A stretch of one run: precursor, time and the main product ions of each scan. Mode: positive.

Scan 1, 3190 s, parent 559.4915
strong (>30%): 447.4321
medium (5-30%): 405.4380 541.6322 544.5464
weak (<5%): 448.4096 487.5424

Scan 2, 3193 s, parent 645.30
strong (>30%): 627.9714
medium (5-30%): 269.2546 342.0330 589.3380 626.7972
weak (<5%): 533.5690

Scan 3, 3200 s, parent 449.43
strong (>30%): 291.1749 431.4192
medium (5-30%): 85.1200 141.1342 142.1414 225.1414 253.2707 267.1959 281.1964 289.2216 290.1889 295.2335 309.2509 323.2964 365.4308 379.3036 393.4796 413.4440

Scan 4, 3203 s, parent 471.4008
strong (>30%): 135.0177 359.2094
medium (5-30%): 247.1423
weak (<5%): 201.1191

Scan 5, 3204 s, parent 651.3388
strong (>30%): 295.2763 322.0051 634.2609
medium (5-30%): 595.4195 606.5314 632.9852
weak (<5%): 277.3260 591.5811

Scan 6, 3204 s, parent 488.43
strong (>30%): 470.4265 471.4206
medium (5-30%): 149.1071 234.2596 432.3186 444.5074
weak (<5%): 267.2950

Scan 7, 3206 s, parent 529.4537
strong (>30%): 511.5628
medium (5-30%): 204.1711 217.1246 220.1678 311.3621 328.3769 329.4058 356.3918 385.3962 473.4291 483.4998 510.7000 512.5054
weak (<5%): 172.0246 205.2111 398.3943 455.1738 472.7325

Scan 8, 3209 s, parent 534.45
strong (>30%): 516.5533
medium (5-30%): 350.4077 356.3739 479.4097 498.5323 517.5074

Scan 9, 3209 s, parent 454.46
strong (>30%): 149.0591 338.3762 380.4230 398.1219 399.1334 408.3859 424.4487 436.4485
medium (5-30%): 97.1005 99.0797 123.1161 282.3135 298.3082 300.3245 310.3434 366.3731 394.4019 412.4139

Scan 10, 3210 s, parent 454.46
strong (>30%): 419.5045 436.4806 437.4729
medium (5-30%): 123.1520 167.0905 398.2789 399.1779 401.4921 418.8580 424.4651
weak (<5%): 394.4248 422.4918

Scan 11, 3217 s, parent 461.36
strong (>30%): 85.1144 99.0810 141.0960 155.0891 289.1654 303.1685 307.1592 321.1857 443.4922
medium (5-30%): 83.0857 149.0208 207.0939 222.2166 404.4102 405.3562 433.3634

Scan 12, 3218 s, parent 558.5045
strong (>30%): 111.1156 135.0790 135.1167 137.0956 140.1432 149.0589 163.1102 204.1008 205.1070 219.1335 244.7810 246.1842 267.2677 376.7169 394.4036 470.1934 476.9706 540.4662

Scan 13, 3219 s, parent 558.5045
strong (>30%): 502.4806 540.5401 541.4579
medium (5-30%): 259.3117 392.4317 405.4420 436.6681 447.4154 498.5181 500.4924 501.4066 503.4770 512.5532 523.4160 526.5113 530.6246 539.5253 549.5648

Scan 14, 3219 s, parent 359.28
strong (>30%): 135.1314 177.1468 191.2061 331.3990 341.3480
medium (5-30%): 107.1095 109.0955 133.1710 137.1588 205.2096 242.2293 247.1816 249.2151 263.3092 299.3184 303.3025 323.3452 329.7855

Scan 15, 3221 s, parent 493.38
strong (>30%): 381.2480 437.2163 475.4667
medium (5-30%): 123.1005 125.1462 137.0903 151.1339 165.1607 179.2236 193.2487 352.3915 353.3965 435.4705 447.5279 448.4519 457.5485 474.4618 476.4608

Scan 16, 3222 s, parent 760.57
strong (>30%): 184.0905
medium (5-30%): 185.0657 186.0614

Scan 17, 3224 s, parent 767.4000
strong (>30%): 184.0652 750.4393
medium (5-30%): 393.3624 625.6181 626.5702 748.8456 749.7952

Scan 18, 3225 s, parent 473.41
strong (>30%): 134.9896 360.3324 361.2941 417.2434 455.4730
medium (5-30%): 89.0510 132.0985 135.9979 137.0215 202.1048 247.0205 248.1591 249.1602 342.3781 359.3044 454.4676 456.3758

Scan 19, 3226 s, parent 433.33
strong (>30%): 85.1047 127.0837 141.1120 275.0920 289.1349 415.4549
medium (5-30%): 99.0987 123.1614 137.1650 149.0527 151.1262 191.2097 205.2236 293.1861 307.1728 321.3060 375.3983 377.3193

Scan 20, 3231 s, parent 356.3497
strong (>30%): 328.3196 356.3530

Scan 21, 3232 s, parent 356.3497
strong (>30%): 328.3755
medium (5-30%): 282.3225
weak (<5%): 329.3745

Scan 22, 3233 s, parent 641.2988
strong (>30%): 267.2378 624.3157
medium (5-30%): 340.0149 623.4623
weak (<5%): 249.2916

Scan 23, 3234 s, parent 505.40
strong (>30%): 449.3155 487.4968
medium (5-30%): 123.1121 165.1624 193.1551 392.3710 445.5261 447.5261 488.4152
weak (<5%): 239.3007 361.4005 431.4407 459.4952 477.5693

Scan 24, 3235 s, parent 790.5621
strong (>30%): 605.6254 649.6045
medium (5-30%): 184.1049

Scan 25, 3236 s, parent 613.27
strong (>30%): 557.3494 594.5728 595.5370 596.2219
medium (5-30%): 239.2247 255.2675 283.2473 295.3039 309.2739 339.9351 501.3873 555.5407
weak (<5%): 577.2449

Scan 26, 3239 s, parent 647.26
strong (>30%): 535.2949 591.3564 647.2586
medium (5-30%): 110.9310 294.3284 308.1934 385.1903 392.6614 392.9954 479.2329
weak (<5%): 102.8779 109.1409 135.9254 138.0795 204.9281

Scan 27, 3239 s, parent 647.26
strong (>30%): 591.4460
medium (5-30%): 535.3348 628.7515 629.7049
weak (<5%): 525.4133

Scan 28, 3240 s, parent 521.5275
strong (>30%): 503.4849
medium (5-30%): 109.0917 111.0791 123.0966 125.1078 137.1185 139.0799 151.1280 165.0997 179.1445 193.1749 284.3141 285.3101 447.4268 475.4997 485.5210 502.4893 504.3938

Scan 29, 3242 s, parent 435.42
strong (>30%): 417.4101
medium (5-30%): 123.1193 137.1245 151.1521 239.2382 253.2201 267.2541 281.2330 291.2840 295.2894 309.2780 323.2807 337.3399 351.3748 365.4086 379.3919 389.4313 399.4296

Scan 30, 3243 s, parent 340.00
strong (>30%): 130.9908 276.0415 340.0033
medium (5-30%): 196.9824 218.9841
weak (<5%): 91.0079 104.0157 105.0235 121.0184 216.9889 230.0197 263.0092

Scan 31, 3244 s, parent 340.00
strong (>30%): 276.1140
medium (5-30%): 104.0326 131.0429 197.0868 219.0295 263.0513 284.2980 304.3002 321.3892 323.3972
weak (<5%): 109.1435 281.3427 283.1358 308.2941

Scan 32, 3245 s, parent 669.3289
strong (>30%): 613.4561 650.6520 651.7426 652.4713
medium (5-30%): 295.2745 340.0805 557.5461 595.5662 608.5128 611.4496 612.4310 623.5916 624.6024 633.6891
weak (<5%): 380.3728 545.6498 637.7106 653.3279

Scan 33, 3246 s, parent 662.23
strong (>30%): 549.3088 550.3135 605.3715 606.3757
medium (5-30%): 227.1996 255.2311
weak (<5%): 95.0847 307.2613 493.2446 494.2516

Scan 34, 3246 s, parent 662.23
strong (>30%): 605.4946 606.4784
medium (5-30%): 377.4539 405.4079 549.3312 550.4253 604.7954 643.7823 644.6693 645.5765
weak (<5%): 227.2588 304.0578

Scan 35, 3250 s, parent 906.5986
strong (>30%): 846.6463 888.7702 889.7498
medium (5-30%): 309.3168 502.5217 504.4470 562.7228 602.4373 605.6880 650.4869 651.5015 723.7286 804.8008 847.7551 871.7633 874.7101 877.1385 897.6276

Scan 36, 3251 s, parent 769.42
strong (>30%): 184.0724
medium (5-30%): 146.9811 185.0760 563.5009 564.5026 585.4817 586.4844 709.4740 710.4781

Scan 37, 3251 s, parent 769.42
strong (>30%): 709.5285 710.5452 752.4528
medium (5-30%): 184.0436 585.5560 586.5693 628.5979 706.4213 750.7810 751.7477

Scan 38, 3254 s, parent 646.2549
strong (>30%): 627.6036 628.6188
medium (5-30%): 586.6475 588.6858 589.5292 590.5450 600.6063 601.5755 610.6498 614.7272 629.6158 637.6834
weak (<5%): 362.2188 548.7125 599.4907 616.6176

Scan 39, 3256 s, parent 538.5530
strong (>30%): 520.7196 521.5587
medium (5-30%): 503.5613

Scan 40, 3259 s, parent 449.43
strong (>30%): 309.3063 323.3129 431.4498
medium (5-30%): 151.1551 197.1316 211.1423 225.1650 239.2111 253.2341 267.2428 281.2598 291.3134 295.2551 337.3607 351.3232 365.3790 379.3613 393.3372

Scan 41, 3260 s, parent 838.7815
strong (>30%): 184.0723 653.5446
medium (5-30%): 185.0757 186.0756 207.9974 255.2285 283.2620 311.2948 341.3022
weak (<5%): 124.9998

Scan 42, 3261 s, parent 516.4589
strong (>30%): 471.3471
medium (5-30%): 134.9795 247.0670 359.2036
weak (<5%): 498.4998

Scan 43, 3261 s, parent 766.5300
strong (>30%): 184.0724 339.2875 625.5153
medium (5-30%): 91.0535 93.0690 95.0847 105.0693 109.1005 119.0847 121.1008 131.0848 133.1005 135.1166 203.1782 265.2520 330.2777 393.2990
weak (<5%): 107.0850

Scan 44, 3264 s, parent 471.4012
strong (>30%): 134.9705 359.2054
medium (5-30%): 247.0808

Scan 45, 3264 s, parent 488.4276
strong (>30%): 471.3632
medium (5-30%): 443.7092 470.4905
weak (<5%): 390.2965 442.4682

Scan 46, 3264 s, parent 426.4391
strong (>30%): 179.0005 194.9952 247.0635 263.0566 265.0725 300.3239 396.4184 408.4175
medium (5-30%): 102.0909 186.1260 210.9917 259.2067 279.0892 281.0659 296.3253 314.3507 315.7117 395.3818

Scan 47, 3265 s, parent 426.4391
strong (>30%): 179.0167 247.0540 259.3230 261.0563 329.0259 408.4231 409.4670
medium (5-30%): 137.0975 195.0923 226.2379 263.0532 279.0793 320.3767 342.4137 356.4214 384.3680 391.4739 394.4432

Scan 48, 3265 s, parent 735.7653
strong (>30%): 184.0724 368.3871 369.3902

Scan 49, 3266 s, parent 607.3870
strong (>30%): 439.2012 495.2635 551.3267
medium (5-30%): 383.1389
weak (<5%): 607.3886

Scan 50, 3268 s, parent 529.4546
strong (>30%): 511.4773
medium (5-30%): 189.1220 217.2088 220.0414 221.1404 412.4375 473.3481 493.4161 512.4250
weak (<5%): 466.5591 483.4608

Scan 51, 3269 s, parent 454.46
strong (>30%): 394.4025 424.4494 454.4574
medium (5-30%): 97.1006 100.0750 109.1007 111.1163 114.0908 123.1167 298.3098 336.3609 338.3786 352.3907 354.3719 366.3737 380.4223 398.3986 436.4492

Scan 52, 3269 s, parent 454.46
strong (>30%): 394.4651 419.3954 437.4425
medium (5-30%): 123.1110 167.0988 380.4570 401.4292 424.5125 436.4652
weak (<5%): 298.3646

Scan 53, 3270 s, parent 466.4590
strong (>30%): 95.0848 97.1009 99.0799 109.1006 113.0956 123.1163 137.1317 270.3148 282.3134 392.4214 406.4042 410.4331 420.3839 448.4507
medium (5-30%): 141.0900 169.1589 340.3917 424.4508

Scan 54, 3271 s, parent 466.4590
strong (>30%): 448.4348 449.4177
medium (5-30%): 420.4336
weak (<5%): 406.3866 438.4861

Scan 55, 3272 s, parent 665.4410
strong (>30%): 371.0565
medium (5-30%): 609.4653
weak (<5%): 309.2857 647.6003

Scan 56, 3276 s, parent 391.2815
strong (>30%): 149.0376 279.1486
medium (5-30%): 113.1309 167.0462 205.2595 260.9771 373.3675

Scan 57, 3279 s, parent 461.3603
strong (>30%): 99.1052 141.1054 155.1154 289.0926 303.1108 307.1921 321.2054 443.4708
medium (5-30%): 83.0862 113.1464 149.1038
weak (<5%): 403.4830

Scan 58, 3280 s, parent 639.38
strong (>30%): 307.1081 363.1703 471.1906 527.2531 583.3163
medium (5-30%): 340.0034 415.1285 419.2330
weak (<5%): 251.0457

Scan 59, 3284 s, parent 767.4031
strong (>30%): 184.0805 627.6357 709.5632 751.4709
medium (5-30%): 185.0641 527.4995 585.6205 625.7286 626.6429 750.7624

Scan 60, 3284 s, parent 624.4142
strong (>30%): 512.2615 568.3244
medium (5-30%): 104.1061 123.0799 255.2308 324.3616 392.4247 456.1989 511.2580 567.3169
weak (<5%): 109.1007 292.1990 364.3941

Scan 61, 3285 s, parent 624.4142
strong (>30%): 568.3698 606.6591 607.5356
medium (5-30%): 255.2746 512.3193 561.5156 567.3829 569.3940 589.6625 605.7036
weak (<5%): 566.3846 588.5457

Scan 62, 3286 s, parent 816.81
strong (>30%): 184.0100 631.6125 675.5797
medium (5-30%): 368.3604 550.3307 630.8890 798.8114 816.7989

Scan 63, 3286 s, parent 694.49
strong (>30%): 184.0726
medium (5-30%): 185.0761 186.0768

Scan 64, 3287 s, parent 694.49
strong (>30%): 184.0659
medium (5-30%): 185.0565 186.0863 638.5035 649.5980 676.5479 677.6295
weak (<5%): 340.1159

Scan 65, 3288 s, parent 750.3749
strong (>30%): 364.2480 365.2441 375.3565 393.4042 411.3832
medium (5-30%): 184.0856 357.3339 366.2411 385.2897 386.2991 387.3542 390.4028 392.7843 609.5692 731.6421 732.6246
weak (<5%): 185.0875 267.2427

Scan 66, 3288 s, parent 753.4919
strong (>30%): 412.4494 570.5199
medium (5-30%): 146.9812 184.0725 227.1998 309.2778 342.3705 367.3545 583.3146 639.3761 694.5129

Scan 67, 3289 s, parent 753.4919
strong (>30%): 412.5071 639.5634 694.5765 735.6931
medium (5-30%): 342.3556 367.3955 379.3629 392.3760 393.4355 394.4266 612.6950 696.6010 697.5922 708.3847 734.7864 736.5509
weak (<5%): 629.6312 695.6168

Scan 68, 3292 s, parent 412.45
strong (>30%): 394.4451 395.4752
medium (5-30%): 156.1399 212.2403 296.3454 301.2793
weak (<5%): 352.4345 357.1375 366.4421 384.4615

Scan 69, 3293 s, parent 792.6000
strong (>30%): 184.0781 607.6287 651.6002
medium (5-30%): 605.6724 606.7216

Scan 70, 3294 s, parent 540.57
strong (>30%): 522.5870 523.5660
medium (5-30%): 268.3232 312.3148 504.7315

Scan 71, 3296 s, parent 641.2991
strong (>30%): 267.2327 585.3796 624.1146
medium (5-30%): 309.3017 339.9756 584.4273 622.6234

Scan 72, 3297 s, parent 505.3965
strong (>30%): 487.5061
medium (5-30%): 123.0910 151.1144 392.3988 445.5198 447.4418 449.3925 469.4194 486.6502 488.4636

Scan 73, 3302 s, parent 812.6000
strong (>30%): 184.0446
medium (5-30%): 185.0373 186.0219 208.0362 605.6945 627.5762 725.5660

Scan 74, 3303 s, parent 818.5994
strong (>30%): 184.0595 633.6171
medium (5-30%): 759.5531 800.7375
weak (<5%): 677.6584

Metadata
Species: Homo sapiens
Acquired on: LTQ Orbitrap Velos
Run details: extract: MPLEx chloroform phase (lipids); method: lipidomics, positive mode, HSS T3 column, LTQ Orbitrap Velos; treatment: icMERS-CoV infection; time: 48 h; material: primary human microvascular endothelial cells
Dataset: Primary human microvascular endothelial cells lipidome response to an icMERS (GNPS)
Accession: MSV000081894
